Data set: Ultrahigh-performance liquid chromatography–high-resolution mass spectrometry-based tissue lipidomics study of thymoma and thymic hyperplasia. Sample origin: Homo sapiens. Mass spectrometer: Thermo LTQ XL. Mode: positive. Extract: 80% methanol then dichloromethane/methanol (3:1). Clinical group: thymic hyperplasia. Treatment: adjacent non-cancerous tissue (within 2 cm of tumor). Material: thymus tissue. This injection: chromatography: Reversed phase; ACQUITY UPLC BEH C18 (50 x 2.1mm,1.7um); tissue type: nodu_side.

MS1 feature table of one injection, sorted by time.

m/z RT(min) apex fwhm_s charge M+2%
884.769 16.26 1.7e4 7 1 -
910.782 16.26 1.4e4 7 1 -
974.814 16.28 2.2e4 7 1 28
882.751 16.28 1.7e4 7 1 -
771.644 16.28 6.8e3 7 1 -
974.871 16.28 4.8e3 17 1 -
947.786 16.30 2.6e4 7 - -
388.341 16.30 5.2e3 27 - -
724.679 16.30 5.0e3 17 - -
925.720 16.30 4.1e3 6 1 -
797.660 16.31 8.5e3 8 1 -
823.676 16.33 1.3e4 10 1 22
836.730 16.33 6.9e3 5 1 -
819.750 16.33 5.8e3 5 - -
134.986 16.35 5.9e3 10 - -
429.186 16.35 3.9e3 9 - -
839.651 16.37 5.0e3 8 1 -
818.754 16.37 5.0e3 11 - -
849.692 16.38 2.6e4 7 1 14
870.705 16.38 1.3e4 11 - -
196.806 16.38 1.3e4 4 - -
865.667 16.38 7.8e3 9 1 -
845.781 16.38 7.8e3 6 1 -
872.724 16.38 7.7e3 11 - -
821.719 16.38 6.3e3 9 - -
748.716 16.38 3.7e3 8 - -
1068.345 16.40 4.6e4 8 - -
133.706 16.40 1.5e4 4 - -
794.705 16.40 1.2e4 9 - -
847.738 16.40 1.1e4 6 - -
845.716 16.40 8.3e3 6 - -
845.705 16.40 5.6e3 6 - -
211.187 16.40 4.0e3 7 - -
128.070 16.40 3.9e3 10 - -
1069.346 16.41 5.0e4 8 1 58
1097.377 16.41 1.7e4 8 1 35
133.817 16.41 1.4e4 4 - -
1096.375 16.41 1.0e4 9 - -
1039.838 16.41 9.8e3 8 1 -
922.841 16.41 6.7e3 13 - -
133.595 16.41 6.1e3 4 - -
954.849 16.41 4.6e3 8 - -
917.695 16.43 1.6e4 9 1 29
871.710 16.43 1.0e4 7 - -
871.697 16.43 8.3e3 7 - -
224.195 16.43 7.2e3 8 - -
217.691 16.43 7.1e3 9 2 -
871.672 16.43 5.9e3 6 - -
224.698 16.43 4.7e3 9 - -
217.942 16.43 4.5e3 8 - -
618.039 16.43 4.2e3 4 - -
897.650 16.43 3.7e3 6 - -
102.869 16.45 7.2e4 9 - -
875.707 16.45 4.1e4 9 1 19
891.681 16.45 1.6e4 11 1 -
102.980 16.45 1.4e4 7 - -
953.833 16.45 1.3e4 8 1 21
100.089 16.45 1.1e4 9 - -
794.756 16.45 6.2e3 10 - -
785.783 16.45 5.3e3 10 1 -
173.201 16.45 4.7e3 22 - -
224.446 16.45 4.6e3 7 - -
119.089 16.45 4.4e3 10 - -
236.113 16.45 4.1e3 33 - -
946.782 16.46 3.9e4 7 - -
901.721 16.46 3.6e4 9 1 20
870.715 16.46 1.9e4 11 1 -
870.803 16.46 1.7e4 9 1 -
196.806 16.46 1.4e4 4 - -
926.832 16.46 8.9e3 5 - -
114.065 16.46 8.0e3 22 - -
870.692 16.46 7.4e3 7 - -
870.874 16.46 6.7e3 7 - -
980.859 16.46 3.8e3 12 - -
754.690 16.48 3.8e4 14 1 -
924.858 16.48 6.2e3 9 1 -
124.039 16.48 4.5e3 14 - -
178.037 16.48 4.4e3 19 - -
804.778 16.49 1.4e4 6 1 -
922.816 16.49 6.4e3 9 - -
113.070 16.49 5.0e3 14 - -
849.836 16.51 9.6e3 6 1 -
794.763 16.51 4.4e3 7 - -
756.696 16.53 6.0e3 12 - -
738.695 16.53 4.0e3 13 - -
121.124 16.54 6.2e3 37 - -
950.867 16.54 5.5e3 8 1 -
886.784 16.56 6.7e4 6 1 13
976.830 16.56 5.9e4 5 1 16
912.800 16.56 5.4e4 6 1 -
811.676 16.56 4.5e3 8 1 -
860.769 16.58 6.7e4 9 1 11
102.533 16.58 3.4e4 7 - -
102.645 16.58 2.0e4 6 - -
105.648 16.58 1.8e4 5 - -
927.736 16.58 7.1e3 9 1 -
105.759 16.58 6.5e3 3 - -
938.813 16.58 5.1e3 7 - -
158.964 16.58 4.3e3 60 - -
1142.362 16.63 1.7e4 7 1 85
799.678 16.63 9.4e3 9 1 -
1171.397 16.63 7.7e3 5 - -
841.666 16.63 4.9e3 8 - -
851.708 16.64 3.2e4 8 1 20
825.693 16.64 1.6e4 9 1 -
846.662 16.64 9.0e3 7 - -
1170.396 16.64 4.9e3 5 - -
867.683 16.66 1.6e4 7 1 -
198.695 16.66 1.1e4 4 - -
821.772 16.66 9.0e3 5 - -
911.788 16.66 5.8e3 16 - -
798.744 16.66 5.8e3 9 - -
211.691 16.67 9.6e3 7 - -
212.149 16.67 5.5e3 7 - -
211.942 16.67 5.3e3 6 - -
847.696 16.67 4.9e3 6 - -
196.806 16.69 2.6e4 6 - -
898.868 16.69 2.0e4 8 1 32
855.744 16.69 1.0e4 9 1 -
904.828 16.69 5.7e3 8 - -
318.300 16.69 5.2e3 14 - -
158.081 16.69 4.4e3 14 - -
846.799 16.70 2.5e4 6 1 -
283.741 16.70 2.3e4 10 - -
823.740 16.70 2.2e4 6 - -
873.707 16.70 1.9e4 6 1 -
198.692 16.70 1.8e4 9 - -
794.761 16.70 1.2e4 8 - -
873.643 16.70 8.7e3 6 - -
618.010 16.70 8.4e3 9 - -
910.783 16.70 8.0e3 17 - -
758.219 16.70 7.8e3 9 - -
241.412 16.70 7.1e3 8 - -
873.033 16.70 6.8e3 5 - -
1142.245 16.70 4.9e3 10 - -
315.313 16.70 4.8e3 10 - -
190.747 16.70 4.3e3 9 - -
218.321 16.70 4.1e3 4 - -
154.505 16.70 3.7e3 7 - -
873.734 16.72 4.8e4 5 1 -
903.736 16.72 4.0e4 9 1 27
218.195 16.72 2.0e4 7 2 -
224.699 16.72 1.7e4 7 - -
919.711 16.72 1.6e4 10 1 -
846.703 16.72 1.3e4 10 - -
218.446 16.72 1.2e4 8 - -
813.815 16.72 1.2e4 7 - -
794.746 16.72 1.1e4 13 - -
224.950 16.72 1.0e4 6 - -
225.202 16.72 8.9e3 8 - -
965.649 16.72 8.3e3 9 - -
957.865 16.72 7.8e3 8 - -
175.163 16.72 6.4e3 25 - -
982.877 16.72 5.7e3 7 - -
804.780 16.72 4.4e3 9 - -
752.749 16.72 3.9e3 12 - -
198.704 16.72 3.8e3 11 - -
196.808 16.74 2.8e4 5 - -
847.784 16.74 1.5e4 5 - -
103.204 16.74 1.2e4 8 - -
198.698 16.74 1.2e4 6 - -
913.793 16.74 9.0e3 5 - -
218.138 16.74 7.4e3 18 - -
873.053 16.74 6.1e3 6 - -
280.263 16.74 6.0e3 12 - -
939.813 16.74 5.8e3 8 - -
196.888 16.74 5.2e3 10 - -
900.665 16.74 5.1e3 5 - -
131.117 16.74 4.0e3 12 - -
877.722 16.75 6.2e4 10 1 20
898.754 16.75 4.8e4 7 1 69
899.827 16.75 2.8e4 8 - -
100.313 16.75 2.2e4 7 - -
898.701 16.75 2.1e4 8 1 -
273.493 16.75 1.8e4 5 - -
873.695 16.75 1.6e4 8 - -
955.846 16.75 1.5e4 13 - -
901.770 16.75 1.5e4 8 - -
926.785 16.75 1.5e4 11 - -
927.848 16.75 1.3e4 6 - -
901.841 16.75 1.2e4 9 - -
198.694 16.75 1.2e4 8 - -
429.174 16.75 1.1e4 6 - -
899.849 16.75 1.1e4 8 - -
965.637 16.75 9.1e3 10 - -
231.116 16.75 7.0e3 110 - -
956.862 16.75 6.9e3 10 - -
872.593 16.75 6.6e3 5 - -
939.805 16.75 6.4e3 7 - -
924.768 16.75 5.7e3 11 - -
416.373 16.75 5.0e3 9 - -
544.455 16.75 4.6e3 11 - -
1111.621 16.75 3.7e3 6 - -
893.696 16.77 1.7e4 11 1 -
926.860 16.77 1.3e4 7 - -
836.750 16.77 1.0e4 7 - -
814.818 16.77 6.4e3 5 - -
502.314 16.77 5.5e3 26 - -
171.185 16.77 4.3e3 71 - -
190.744 16.77 3.8e3 7 - -
126.054 16.78 3.9e3 10 - -
360.361 16.80 5.8e3 17 - -
136.061 16.80 5.1e3 13 - -
709.512 16.80 4.8e3 8 - -
228.149 16.80 3.8e3 7 - -
734.736 16.81 4.3e3 8 - -
596.596 16.81 4.1e3 9 - -
113.070 16.83 5.6e3 10 - -
122.096 16.83 4.3e3 8 - -
186.043 16.83 3.7e3 5 - -
324.216 16.84 6.1e4 10 1 -
978.846 16.84 6.1e4 7 1 22
105.648 16.84 8.8e3 4 - -
865.724 16.84 5.0e3 7 - -
945.726 16.84 4.8e3 6 1 -
194.060 16.84 3.8e3 10 - -
102.757 16.86 5.1e4 7 - -
436.341 16.86 4.8e4 11 - -
102.869 16.86 3.1e4 7 - -
105.872 16.86 2.2e4 5 - -
940.829 16.86 1.1e4 14 1 -
929.752 16.86 1.0e4 6 1 -
105.983 16.86 9.7e3 4 - -
813.693 16.86 5.6e3 5 - -
352.247 16.86 4.0e3 7 - -
925.776 16.86 3.7e3 6 - -
912.798 16.88 2.6e4 7 1 -
110.059 16.88 9.1e3 14 - -
143.154 16.88 6.9e3 8 - -
826.772 16.88 6.8e3 9 - -
184.180 16.88 4.5e3 8 - -
100.075 16.88 4.3e3 6 - -
840.712 16.88 4.2e3 7 - -
681.480 16.88 4.0e3 8 - -
294.982 16.88 4.0e3 8 - -
839.706 16.88 3.7e3 8 - -
256.175 16.89 4.1e3 9 - -
118.122 16.93 4.7e3 7 - -
853.724 16.94 3.2e4 10 1 -
848.679 16.94 9.9e3 6 - -
137.045 16.94 8.3e3 3 - -
900.747 16.96 4.9e4 7 1 37
901.847 16.96 4.7e4 3 - -
876.839 16.96 3.8e4 10 - -
874.587 16.96 1.1e4 7 1 -
875.050 16.96 9.3e3 8 - -
212.446 16.96 9.1e3 8 - -
875.846 16.97 2.7e4 8 - -
273.493 16.97 2.4e4 10 - -
198.694 16.97 2.1e4 8 - -
875.696 16.97 2.0e4 7 - -
904.798 16.97 1.9e4 9 - -
921.727 16.97 1.6e4 10 - -
852.774 16.97 1.6e4 7 - -
965.619 16.97 1.3e4 7 - -
827.709 16.97 1.1e4 11 1 -
918.807 16.97 8.6e3 9 - -
223.148 16.97 8.6e3 9 - -
874.517 16.97 8.3e3 6 2 -
218.824 16.97 7.4e3 4 - -
1142.278 16.97 6.5e3 4 - -
487.039 16.97 6.3e3 10 - -
103.316 16.99 6.0e4 10 - -
852.792 16.99 5.0e4 9 1 -
196.809 16.99 3.9e4 10 - -
218.699 16.99 3.5e4 7 2 -
904.842 16.99 3.1e4 5 - -
225.203 16.99 2.0e4 7 - -
794.762 16.99 2.0e4 8 - -
901.725 16.99 2.0e4 6 1 -
218.950 16.99 1.6e4 7 - -
875.894 16.99 1.6e4 8 - -
212.195 16.99 1.6e4 7 - -
915.808 16.99 1.5e4 7 - -
429.166 16.99 1.5e4 7 - -
601.484 16.99 1.5e4 5 - -
877.773 16.99 1.4e4 7 - -
617.997 16.99 1.2e4 6 - -
225.454 16.99 1.2e4 8 - -
875.943 16.99 1.1e4 8 - -
225.706 16.99 1.1e4 8 - -
241.407 16.99 9.2e3 6 - -
874.505 16.99 8.9e3 4 2 -
577.483 16.99 8.4e3 9 - -
944.824 16.99 8.2e3 10 - -
315.306 16.99 8.1e3 7 - -
196.729 16.99 7.8e3 10 - -
196.889 16.99 7.5e3 8 - -
575.463 16.99 6.9e3 12 - -
603.486 16.99 6.6e3 4 - -
190.741 16.99 5.8e3 5 - -
875.872 17.00 3.5e4 5 1 -
198.692 17.00 2.8e4 7 - -
198.698 17.00 1.3e4 7 - -
869.701 17.00 1.0e4 10 - -
929.868 17.00 9.9e3 6 - -
198.702 17.00 9.7e3 6 - -
875.637 17.00 8.7e3 6 3 -
524.410 17.00 6.7e3 8 - -
603.496 17.00 6.2e3 7 - -
879.738 17.02 6.8e4 11 1 29
931.838 17.02 4.7e4 10 - -
849.749 17.02 4.0e4 9 - -
196.808 17.02 3.4e4 7 - -
283.741 17.02 3.3e4 8 - -
895.712 17.02 2.9e4 9 1 -
874.644 17.02 2.4e4 5 1 -
900.713 17.02 2.2e4 9 - -
922.729 17.02 1.4e4 10 - -
900.652 17.02 1.3e4 5 1 -
900.900 17.02 1.2e4 7 - -
875.927 17.02 1.2e4 9 - -
144.101 17.02 9.7e3 16 - -
198.683 17.02 7.1e3 9 - -
187.126 17.02 5.8e3 16 - -
103.428 17.02 5.7e3 8 - -
320.974 17.02 5.5e3 6 - -
905.752 17.03 3.9e4 10 1 -
102.981 17.03 2.8e4 8 - -
957.864 17.03 1.5e4 10 1 -
902.908 17.03 9.0e3 4 - -
100.537 17.05 2.0e4 10 - -
198.686 17.05 9.4e3 8 - -
681.484 17.05 5.4e3 4 - -
137.045 17.05 4.6e3 12 - -
793.709 17.06 4.9e3 7 - -
236.113 17.06 4.7e3 5 - -
709.512 17.06 4.2e3 8 - -
516.423 17.06 4.0e3 10 - -
228.990 17.08 4.4e3 9 - -
685.201 17.08 3.7e3 6 - -
931.768 17.09 4.6e3 7 - -
416.372 17.09 3.9e3 6 - -
437.344 17.11 9.0e3 12 - -
978.845 17.11 8.0e3 9 1 -
114.091 17.11 5.3e3 8 - -
324.216 17.13 6.9e4 12 1 -
914.813 17.13 3.9e4 8 1 -
980.860 17.13 2.5e4 9 1 -
942.845 17.13 1.6e4 8 1 -
198.689 17.13 6.8e3 4 - -
522.595 17.13 5.0e3 6 - -
113.070 17.13 4.5e3 13 - -
136.061 17.13 3.9e3 8 - -
250.972 17.13 3.8e3 6 - -
867.738 17.14 7.4e3 7 1 -
110.059 17.14 5.9e3 14 - -
134.986 17.14 5.7e3 9 - -
143.154 17.14 5.5e3 11 - -
841.724 17.14 5.3e3 6 1 -
893.753 17.14 5.1e3 8 1 -
173.201 17.14 4.2e3 14 - -
829.723 17.16 1.0e4 6 1 -
121.119 17.16 8.2e3 5 - -
870.753 17.16 6.2e3 23 - -
158.964 17.16 5.1e3 10 - -
318.300 17.16 3.8e3 8 - -
907.768 17.21 3.8e4 12 - -
103.652 17.21 1.2e4 4 - -
526.291 17.21 6.4e3 5 - -
877.148 17.22 9.4e3 4 2 -
903.042 17.22 6.5e3 5 - -
877.862 17.24 3.5e4 8 1 -
100.761 17.24 2.7e4 8 - -
196.807 17.24 2.4e4 10 - -
198.683 17.24 1.5e4 8 - -
903.729 17.24 1.2e4 7 1 -
877.015 17.24 9.8e3 6 - -
960.891 17.24 9.2e3 9 1 -
877.960 17.24 8.5e3 5 - -
222.419 17.24 8.0e3 5 - -
909.774 17.24 7.3e3 8 - -
219.328 17.24 6.6e3 5 - -
946.841 17.24 5.9e3 10 - -
908.797 17.24 5.5e3 8 - -
881.753 17.26 7.2e4 10 1 13
196.810 17.26 2.9e4 13 - -
219.203 17.26 2.9e4 6 2 -
273.493 17.26 2.1e4 9 - -
198.689 17.26 1.9e4 10 - -
923.742 17.26 1.7e4 11 1 -
219.454 17.26 1.5e4 7 - -
876.536 17.26 1.3e4 5 2 -
429.172 17.26 1.3e4 7 - -
877.079 17.26 1.3e4 4 2 -
603.494 17.26 1.3e4 5 - -
225.958 17.26 1.0e4 7 - -
876.554 17.26 8.5e3 5 - -
934.870 17.26 8.2e3 9 - -
886.791 17.26 7.6e3 9 - -
910.817 17.26 6.8e3 7 - -
241.411 17.26 6.7e3 6 - -
953.833 17.26 6.6e3 5 - -
190.745 17.26 5.9e3 6 - -
198.674 17.26 5.0e3 11 - -
956.860 17.27 5.8e4 11 1 -
904.870 17.27 4.5e4 8 1 -
904.797 17.27 4.2e4 8 1 -
196.806 17.27 3.0e4 7 - -
879.836 17.27 2.8e4 4 - -
